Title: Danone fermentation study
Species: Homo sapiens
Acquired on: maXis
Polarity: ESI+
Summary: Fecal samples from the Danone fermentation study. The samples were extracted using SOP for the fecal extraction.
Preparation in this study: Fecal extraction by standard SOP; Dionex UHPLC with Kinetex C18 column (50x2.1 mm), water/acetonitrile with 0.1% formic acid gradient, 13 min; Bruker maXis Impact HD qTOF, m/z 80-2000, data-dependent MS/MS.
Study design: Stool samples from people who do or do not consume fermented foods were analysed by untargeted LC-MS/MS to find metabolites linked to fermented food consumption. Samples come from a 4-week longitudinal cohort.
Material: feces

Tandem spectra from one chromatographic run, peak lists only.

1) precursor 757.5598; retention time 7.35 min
377.267 712
378.269 151
403.282 999
404.285 281
405.288 40

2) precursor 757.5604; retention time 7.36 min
377.266 859
378.270 235
403.282 999
404.286 266

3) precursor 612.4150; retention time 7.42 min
87.038 36
95.086 51
117.092 83
163.075 39
175.129 44
197.056 35
215.151 35
233.074 52
244.166 58
255.164 40
259.032 33
275.029 66
317.177 97
349.185 37
403.276 38
462.251 31
463.753 31
493.379 36
539.252 67
561.245 31
591.449 32
597.452 39
608.867 40
609.349 40
609.399 89
609.955 50
610.427 78
612.415 999

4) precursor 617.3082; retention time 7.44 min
147.119 34
167.068 41
195.065 62
207.100 31
209.127 33
229.184 39
233.092 31
269.130 67
269.209 35
315.100 96
316.096 67
317.175 54
319.195 67
323.083 40
331.082 50
466.189 33
473.119 31
517.249 32
543.229 38
551.357 32
561.236 36
599.434 33
613.421 60
613.911 43
614.432 179
615.382 99
615.432 150
617.307 999

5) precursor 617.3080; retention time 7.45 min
107.084 54
167.066 49
259.035 81
262.047 52
269.137 161
275.040 59
279.210 64
281.184 51
289.251 56
291.190 83
315.094 122
317.169 164
355.205 51
389.171 173
481.245 61
487.179 85
523.229 56
561.238 61
573.380 52
596.479 78
599.422 102
601.418 64
612.371 76
613.440 63
613.906 174
614.416 171
615.448 462
617.307 999

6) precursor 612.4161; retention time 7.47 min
81.029 50
99.009 56
117.090 104
180.994 55
186.128 97
227.131 56
233.060 71
233.081 59
244.165 50
261.119 46
273.215 54
293.114 46
295.226 51
302.213 51
303.206 56
317.173 64
423.122 47
443.328 45
487.321 46
595.327 57
609.332 158
609.386 60
609.435 82
610.153 56
610.343 70
610.414 65
610.460 52
612.415 999

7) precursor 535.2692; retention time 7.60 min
313.238 59
390.185 35
392.202 29
393.198 38
405.206 79
407.224 36
408.276 28
419.220 55
421.238 40
432.195 31
433.205 80
434.203 38
434.241 120
435.220 28
435.259 34
436.252 37
437.265 51
447.184 40
447.223 128
449.233 118
461.224 36
462.255 30
479.242 31
493.330 31
507.278 82
509.287 54
533.373 181
535.269 999

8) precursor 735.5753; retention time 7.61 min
229.217 48
337.105 91
375.249 45
379.281 999
380.286 286
381.299 44
407.309 60
689.463 59
731.439 90
731.526 48
732.437 210
732.516 73
733.448 116

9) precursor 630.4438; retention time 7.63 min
89.060 200
117.093 999
125.000 278
157.123 235
158.130 200
175.134 947
186.123 408
215.141 339
233.172 252
234.180 187
244.165 352
245.163 187
273.192 382
291.228 278
331.164 204
400.308 191
407.296 230
411.128 261
439.755 195
447.292 525
603.399 278
619.391 656
619.903 200
620.416 182
627.408 291
628.392 213
628.425 265
628.469 213

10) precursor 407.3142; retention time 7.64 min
93.067 39
95.086 82
107.085 43
118.988 36
136.996 132
137.110 35
137.129 54
139.089 50
145.103 42
149.129 98
151.112 50
164.996 67
183.007 47
193.064 39
239.067 73
249.117 41
264.164 39
292.205 40
295.130 86
332.840 40
340.218 42
347.299 50
347.324 40
351.206 67
360.322 35
405.163 40
405.298 519
407.312 999

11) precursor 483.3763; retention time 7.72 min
83.081 20
95.086 14
97.081 17
101.061 21
125.097 52
137.138 18
151.110 17
169.029 16
171.103 14
173.109 15
181.086 14
183.980 14
189.111 61
217.195 16
265.109 14
278.940 14
309.295 16
335.204 14
387.788 15
424.451 15
465.276 14
479.313 17
480.511 16
480.554 44
481.299 16
481.367 280
481.560 22
483.376 999

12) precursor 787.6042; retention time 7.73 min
403.281 52
405.298 999
406.301 259
407.302 41
